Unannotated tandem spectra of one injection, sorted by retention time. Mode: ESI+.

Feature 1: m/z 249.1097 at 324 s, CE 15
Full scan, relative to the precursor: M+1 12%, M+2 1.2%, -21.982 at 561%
above 25% of base peak | 132.9053 / 149.9055 / 167.9205 / 208.9452
5-25% | 131.0872 / 150.9123 / 150.9190 / 165.9272 / 170.9311 / 190.9323

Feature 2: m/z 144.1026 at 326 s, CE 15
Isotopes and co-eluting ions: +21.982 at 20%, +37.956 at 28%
above 25% of base peak | 105.0704 / 113.0251 / 120.1329 / 121.9605 / 123.0565 / 127.0553 / 129.0576 / 132.8906 / 141.0713 / 144.1037

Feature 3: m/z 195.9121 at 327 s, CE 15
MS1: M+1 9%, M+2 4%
above 25% of base peak | 112.9911 / 120.9532 / 134.0625 / 151.0540 / 155.0861 / 156.0802 / 167.0013 / 170.0730

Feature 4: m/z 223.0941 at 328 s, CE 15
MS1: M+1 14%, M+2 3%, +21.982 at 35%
above 25% of base peak | 120.9535 / 129.0699 / 132.9064 / 142.9104 / 149.9080 / 154.9104 / 160.0785 / 164.9740 / 190.8774 / 195.1003

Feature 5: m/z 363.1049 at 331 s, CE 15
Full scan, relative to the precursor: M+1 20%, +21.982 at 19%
above 25% of base peak | 105.0712 / 151.0755 / 157.0651 / 189.0911 / 192.9149 / 199.0051 / 207.9507 / 281.0709 / 318.2315 / 336.9552

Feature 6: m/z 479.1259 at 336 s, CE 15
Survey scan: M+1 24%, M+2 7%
above 25% of base peak | 112.9005 / 165.0567 / 173.1317 / 197.1533 / 229.1636 / 261.0763 / 303.0915 / 303.1237 / 307.0296 / 363.9617

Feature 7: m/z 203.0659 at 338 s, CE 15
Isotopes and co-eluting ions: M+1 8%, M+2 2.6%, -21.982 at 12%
above 25% of base peak | 106.0751 / 131.0879 / 133.1010 / 145.0646 / 147.1049 / 159.0772 / 161.1358 / 161.9868 / 175.0639 / 198.0995

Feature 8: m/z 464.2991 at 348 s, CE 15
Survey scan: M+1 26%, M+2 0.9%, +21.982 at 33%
above 25% of base peak | 290.1732
5-25% | 129.9278 / 137.0593 / 179.0915 / 236.9680 / 240.0611 / 287.1251 / 291.0912 / 316.1521 / 325.2575

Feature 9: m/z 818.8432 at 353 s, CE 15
above 25% of base peak | 208.0019 / 271.1227 / 300.1581 / 476.1848 / 505.1376 / 531.6667 / 603.5987 / 635.3698 / 673.9692 / 689.8896

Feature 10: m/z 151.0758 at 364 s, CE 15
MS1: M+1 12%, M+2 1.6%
above 25% of base peak | 109.0611 / 111.9699 / 145.0667 / 151.0781

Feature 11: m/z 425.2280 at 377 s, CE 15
above 25% of base peak | 165.0553
5-25% | 119.0876 / 146.0725 / 147.0459 / 157.1010 / 185.1292 / 205.0514 / 215.1499 / 295.1194 / 315.1672

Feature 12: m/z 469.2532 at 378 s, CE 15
above 25% of base peak | 469.2532
5-25% | 292.1911 / 295.1893 / 389.1245
below 5% | 293.1934 / 296.1277 / 297.1355 / 359.0744 / 360.0782 / 414.1395

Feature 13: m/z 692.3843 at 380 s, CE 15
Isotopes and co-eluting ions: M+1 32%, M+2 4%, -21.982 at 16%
above 25% of base peak | 692.3853
5-25% | 126.0247 / 337.2481 / 450.2638 / 462.2650 / 463.2708 / 480.2765 / 517.3063
below 5% | 157.1026 / 338.2602

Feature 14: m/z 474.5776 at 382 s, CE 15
above 25% of base peak | 301.1411
5-25% | 197.0606 / 302.1461 / 312.0913
below 5% | 151.0728 / 165.0917 / 328.0839 / 388.1779 / 395.2614 / 396.0799

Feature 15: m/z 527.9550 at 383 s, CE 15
above 25% of base peak | 527.9537
5-25% | 139.0171 / 351.2368
below 5% | 114.8924 / 123.0445 / 246.9542 / 309.9228 / 351.2131 / 355.1754 / 522.1718

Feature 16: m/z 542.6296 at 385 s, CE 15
above 25% of base peak | 542.6292
5-25% | 216.0563 / 504.2615
below 5% | 221.1368 / 326.1074 / 367.1554 / 367.1911 / 367.2795 / 397.7591 / 523.2717

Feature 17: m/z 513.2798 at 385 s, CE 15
above 25% of base peak | 396.3255
5-25% | 160.9940 / 189.0851 / 218.0462 / 337.1022 / 337.2361 / 339.2562 / 375.1301 / 397.3296 / 513.2827

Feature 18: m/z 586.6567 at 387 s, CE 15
above 25% of base peak | 586.6550
5-25% | 117.0525 / 139.1439 / 182.9218 / 229.1328 / 240.7620 / 275.3211
below 5% | 280.2719 / 413.2653 / 499.4683

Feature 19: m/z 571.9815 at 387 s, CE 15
above 25% of base peak | 571.9818 / 571.9894
5-25% | 167.1101 / 351.1000 / 353.4112 / 372.0827 / 377.2244 / 397.2565 / 501.1494 / 569.3115

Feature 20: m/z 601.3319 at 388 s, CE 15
above 25% of base peak | 601.3311
below 5% | 185.0933 / 187.1493 / 294.0063 / 333.1858 / 382.0769 / 415.5070 / 534.1322 / 559.2727 / 595.8436

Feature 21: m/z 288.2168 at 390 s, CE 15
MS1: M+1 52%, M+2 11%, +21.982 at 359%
above 25% of base peak | 105.0722 / 122.0707 / 128.0638 / 131.9553 / 153.0212 / 155.0920 / 159.1167 / 183.1161 / 187.1486 / 203.0697

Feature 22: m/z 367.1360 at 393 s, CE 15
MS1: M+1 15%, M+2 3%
above 25% of base peak | 203.0732 / 250.9229
5-25% | 105.0046 / 128.0619 / 143.0521 / 160.0532 / 185.0943 / 199.0231 / 203.0670 / 349.1193

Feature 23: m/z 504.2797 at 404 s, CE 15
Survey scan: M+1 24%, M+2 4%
above 25% of base peak | 329.1718
5-25% | 328.1906 / 329.8749 / 330.1739 / 504.2746 / 504.2866
below 5% | 181.0132 / 329.0682 / 329.1347 / 331.1763

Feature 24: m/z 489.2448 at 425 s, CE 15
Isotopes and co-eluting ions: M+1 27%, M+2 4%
above 25% of base peak | 199.0188 / 313.2095 / 315.1931 / 343.1454 / 489.2419
5-25% | 155.0877 / 209.1038 / 312.2261 / 313.2172 / 325.2961

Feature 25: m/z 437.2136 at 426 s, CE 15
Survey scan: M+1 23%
above 25% of base peak | 165.0896 / 261.1778 / 263.1042 / 263.1589 / 316.9148 / 325.0725 / 381.1379 / 437.2161
5-25% | 251.1181 / 316.0705

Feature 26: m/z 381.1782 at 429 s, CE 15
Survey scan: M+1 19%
above 25% of base peak | 381.1794
below 5% | 133.0645 / 139.9805 / 234.1082 / 252.1420 / 284.7843 / 287.8013 / 304.8976 / 311.3041 / 360.8547

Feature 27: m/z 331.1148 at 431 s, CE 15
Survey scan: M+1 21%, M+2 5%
above 25% of base peak | 105.0690 / 135.1192 / 155.0884 / 164.1161 / 186.1376 / 193.1016 / 211.8672 / 230.9096 / 231.2129 / 271.1924

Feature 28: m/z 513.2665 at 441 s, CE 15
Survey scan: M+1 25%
above 25% of base peak | 337.2343
5-25% | 338.2387 / 513.2648
below 5% | 337.1734 / 339.1956 / 360.7817 / 450.3220

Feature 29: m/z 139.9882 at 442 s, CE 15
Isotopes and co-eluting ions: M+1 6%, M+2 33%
above 25% of base peak | 115.0506

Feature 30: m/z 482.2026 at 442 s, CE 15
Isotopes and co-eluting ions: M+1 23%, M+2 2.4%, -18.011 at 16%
above 25% of base peak | 356.9370
5-25% | 120.0456 / 162.1133 / 299.0734 / 307.1889 / 309.2380 / 326.0611 / 335.1603 / 343.2261 / 395.2264

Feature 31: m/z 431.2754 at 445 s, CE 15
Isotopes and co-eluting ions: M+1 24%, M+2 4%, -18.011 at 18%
above 25% of base peak | 431.2769
5-25% | 319.2410
below 5% | 105.0675 / 131.0904 / 159.1157 / 204.1766 / 213.1675 / 235.0205 / 317.1402 / 319.1224

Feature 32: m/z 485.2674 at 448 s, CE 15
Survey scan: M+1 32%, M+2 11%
above 25% of base peak | 133.1013 / 208.2169 / 235.0706 / 240.0831 / 323.0925 / 359.1494 / 365.1551 / 375.2220 / 395.2882 / 397.2581

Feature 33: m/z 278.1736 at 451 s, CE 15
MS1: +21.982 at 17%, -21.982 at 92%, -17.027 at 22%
above 25% of base peak | 201.0467
5-25% | 128.0614 / 145.0199 / 149.0236 / 153.0218 / 156.8920 / 159.0820 / 161.0923 / 241.1103 / 262.1418

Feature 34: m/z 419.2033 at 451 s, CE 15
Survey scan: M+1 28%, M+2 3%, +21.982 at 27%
above 25% of base peak | 122.1028 / 143.0826 / 145.1005 / 171.0875 / 187.1419 / 206.0620 / 295.8581 / 335.0497 / 337.8773 / 381.1762

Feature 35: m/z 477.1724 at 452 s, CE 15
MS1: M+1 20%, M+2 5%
above 25% of base peak | 301.1408
5-25% | 171.0056 / 302.1456 / 477.1705
below 5% | 171.0093 / 225.0434 / 303.1540 / 303.2279 / 425.8694 / 477.1788

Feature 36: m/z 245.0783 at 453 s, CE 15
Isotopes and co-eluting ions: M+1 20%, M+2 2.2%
above 25% of base peak | 106.0634 / 107.0862 / 109.1046 / 119.0859 / 134.0502 / 148.0076 / 148.9939 / 159.1176 / 200.1225 / 221.1962

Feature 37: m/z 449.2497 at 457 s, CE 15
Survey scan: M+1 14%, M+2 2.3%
above 25% of base peak | 431.2461 / 449.2464 / 449.2561
5-25% | 106.8485 / 111.0826 / 165.8077 / 197.0590 / 201.1697 / 345.0590 / 433.2434

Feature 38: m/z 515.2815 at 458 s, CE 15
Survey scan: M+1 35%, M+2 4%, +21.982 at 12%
above 25% of base peak | 339.2547 / 340.2527 / 415.0976
5-25% | 194.1358 / 249.0408 / 339.2105 / 383.2122 / 412.2262 / 482.3016 / 515.2787

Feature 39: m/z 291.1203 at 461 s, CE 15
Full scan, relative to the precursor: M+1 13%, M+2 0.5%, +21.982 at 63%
above 25% of base peak | 107.0746 / 117.0697 / 164.8757 / 190.0167 / 198.0686 / 202.0316 / 203.1016 / 207.1037 / 235.7668 / 254.1609

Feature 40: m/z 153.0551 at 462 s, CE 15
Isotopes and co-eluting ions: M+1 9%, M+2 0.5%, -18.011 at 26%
above 25% of base peak | 117.9580

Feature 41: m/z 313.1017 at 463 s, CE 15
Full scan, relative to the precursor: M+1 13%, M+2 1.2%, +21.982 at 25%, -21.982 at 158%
above 25% of base peak | 107.0875 / 118.0649 / 119.0881 / 127.8867 / 141.0713 / 213.0808 / 232.8941 / 233.1277 / 239.1816 / 306.2097

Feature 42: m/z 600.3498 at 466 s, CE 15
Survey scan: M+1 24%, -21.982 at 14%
above 25% of base peak | 207.0227 / 243.9453 / 391.2088 / 437.1598 / 458.2068 / 553.2814 / 556.2430 / 569.2126 / 570.7236 / 583.2921

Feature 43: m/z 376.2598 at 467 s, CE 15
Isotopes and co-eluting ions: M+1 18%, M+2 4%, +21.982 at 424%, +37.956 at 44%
above 25% of base peak | 162.9378 / 184.0835 / 197.0771 / 197.0821 / 235.0951 / 275.1737 / 302.1984 / 317.8604 / 354.0771 / 356.1529

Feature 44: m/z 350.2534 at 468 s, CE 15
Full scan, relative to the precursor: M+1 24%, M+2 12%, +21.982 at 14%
above 25% of base peak | 115.0945 / 135.0827 / 136.0751 / 143.0924 / 147.0783 / 167.0035 / 194.1066 / 207.0998 / 207.1188 / 228.9745

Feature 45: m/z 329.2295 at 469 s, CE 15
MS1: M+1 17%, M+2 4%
above 25% of base peak | 125.0236 / 140.0833 / 142.0762 / 153.9906 / 179.9839 / 226.8372 / 279.9191 / 310.8470 / 315.7346 / 329.2270

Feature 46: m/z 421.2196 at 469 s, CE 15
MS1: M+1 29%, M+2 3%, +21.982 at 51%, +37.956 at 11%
above 25% of base peak | 232.7975
5-25% | 140.9583 / 162.1013 / 231.0633 / 235.7848 / 329.9115 / 332.3893 / 350.8266 / 406.1457
below 5% | 246.1925

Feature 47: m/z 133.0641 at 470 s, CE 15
above 25% of base peak | 102.0908 / 115.9643

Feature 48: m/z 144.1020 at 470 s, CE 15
above 25% of base peak | 103.0559 / 115.0530 / 142.0666 / 144.1037

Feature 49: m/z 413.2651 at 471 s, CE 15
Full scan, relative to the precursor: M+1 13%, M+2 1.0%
above 25% of base peak | 101.9721 / 120.0432 / 144.9340 / 147.1181 / 199.0114 / 246.1247 / 269.1484 / 271.2051 / 296.2981 / 376.2570

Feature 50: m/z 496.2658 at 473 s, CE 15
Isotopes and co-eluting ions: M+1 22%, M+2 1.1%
above 25% of base peak | 123.0316 / 166.0480 / 230.9969 / 281.1501 / 307.7322 / 339.8654 / 402.1930 / 438.6774 / 465.5708 / 479.8421

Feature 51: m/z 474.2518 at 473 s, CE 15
above 25% of base peak | 139.9564 / 283.2449 / 332.1622 / 346.7866 / 376.6879 / 394.1671 / 403.8015 / 414.9893 / 422.7977 / 462.2350

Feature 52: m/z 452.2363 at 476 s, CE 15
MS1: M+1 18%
above 25% of base peak | 452.2303 / 452.2408
5-25% | 135.0446 / 136.0777 / 136.9212 / 271.1598 / 413.2666 / 414.2721 / 418.2375 / 434.2526

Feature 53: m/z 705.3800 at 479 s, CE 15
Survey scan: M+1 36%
above 25% of base peak | 184.8891 / 293.3667 / 344.8068 / 493.2114 / 567.2000 / 639.5542 / 653.4080
5-25% | 487.1469 / 516.2756 / 617.2928

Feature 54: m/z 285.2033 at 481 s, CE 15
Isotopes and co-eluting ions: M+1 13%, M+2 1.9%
above 25% of base peak | 146.8675 / 156.8899 / 167.9964 / 186.1012 / 211.0401 / 226.7482 / 266.1085 / 268.1065 / 281.8408 / 285.2038

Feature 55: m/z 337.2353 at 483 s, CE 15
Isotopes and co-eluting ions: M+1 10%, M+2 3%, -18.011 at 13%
above 25% of base peak | 337.2343
5-25% | 127.0371 / 166.0808 / 187.8995 / 248.1312 / 254.1467 / 255.8249 / 255.8781 / 266.1350 / 315.3531

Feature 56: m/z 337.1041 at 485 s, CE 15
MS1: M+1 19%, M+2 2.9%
above 25% of base peak | 135.8751 / 310.8879 / 337.1045
5-25% | 133.8331 / 223.9600 / 249.1958 / 251.0381 / 316.2415 / 322.8421 / 323.7279

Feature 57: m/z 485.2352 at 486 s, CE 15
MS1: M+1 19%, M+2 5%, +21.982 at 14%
above 25% of base peak | 145.0986 / 205.0419 / 211.1032 / 309.2019 / 328.7971 / 344.9857 / 377.8041 / 400.0856 / 470.8683 / 485.2283

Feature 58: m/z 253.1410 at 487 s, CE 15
above 25% of base peak | 155.0783 / 156.0932 / 157.0944 / 158.0376 / 184.8830 / 196.0996 / 197.0620 / 201.0913 / 212.1205 / 214.1530

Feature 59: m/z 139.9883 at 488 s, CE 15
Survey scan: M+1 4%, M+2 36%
above 25% of base peak | 101.1335 / 109.8812 / 110.0630 / 113.9778 / 114.0598 / 115.0545 / 116.9723 / 122.0172 / 124.0226 / 135.9781

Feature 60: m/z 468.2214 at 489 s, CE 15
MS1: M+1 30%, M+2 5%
above 25% of base peak | 108.0450 / 136.0393 / 225.8468 / 228.1687 / 303.9362 / 338.2440 / 429.1340 / 429.1869 / 437.9406 / 453.3180

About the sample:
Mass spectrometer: Waters SYNAPT G2-S
